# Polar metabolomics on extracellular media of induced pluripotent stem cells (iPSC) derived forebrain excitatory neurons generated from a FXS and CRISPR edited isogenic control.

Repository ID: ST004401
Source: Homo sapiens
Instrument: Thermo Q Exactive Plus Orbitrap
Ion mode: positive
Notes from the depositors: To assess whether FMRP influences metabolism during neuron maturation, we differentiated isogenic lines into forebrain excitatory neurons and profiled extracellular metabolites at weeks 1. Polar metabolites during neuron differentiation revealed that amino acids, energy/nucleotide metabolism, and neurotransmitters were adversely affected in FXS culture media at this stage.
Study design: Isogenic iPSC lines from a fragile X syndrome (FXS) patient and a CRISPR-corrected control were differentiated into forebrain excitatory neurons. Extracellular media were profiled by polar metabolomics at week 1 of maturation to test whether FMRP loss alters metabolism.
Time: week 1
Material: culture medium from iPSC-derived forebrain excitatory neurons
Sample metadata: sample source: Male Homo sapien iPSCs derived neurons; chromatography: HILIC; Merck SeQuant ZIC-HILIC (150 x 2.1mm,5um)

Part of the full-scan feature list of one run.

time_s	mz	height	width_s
518	209.128	4.5e4	48
518	140.986	3.9e4	30
518	234.054	3.6e4	16
519	128.071	2.4e5	81
519	156.059	1.0e5	23
519	118.083	1.0e5	26
519	87.045	6.4e4	14
519	156.054	6.4e4	26
519	233.124	5.4e4	10
519	118.092	4.4e4	6
519	288.015	4.3e4	29
519	173.129	3.7e4	7
519	155.045	3.5e4	16
519	150.091	3.5e4	9
519	112.078	2.9e4	13
521	81.045	3.2e5	26
521	138.066	1.4e5	116
521	169.046	8.3e4	22
521	156.062	6.1e4	13
521	100.040	4.8e4	33
521	164.082	4.6e4	13
521	341.016	4.2e4	20
521	327.065	3.9e4	20
521	133.080	3.8e4	10
521	104.037	3.4e4	12
521	184.027	3.4e4	9
521	108.081	3.3e4	12
522	271.021	2.6e5	19
522	111.069	2.2e5	25
522	180.062	1.3e5	28
522	203.051	1.2e5	16
522	119.086	1.0e5	125
522	230.045	8.0e4	14
522	368.168	6.1e4	16
522	516.072	4.9e4	14
522	466.045	4.0e4	7
522	423.182	3.9e4	9
524	111.092	4.1e5	22
524	338.104	9.0e4	14
524	180.077	6.9e4	44
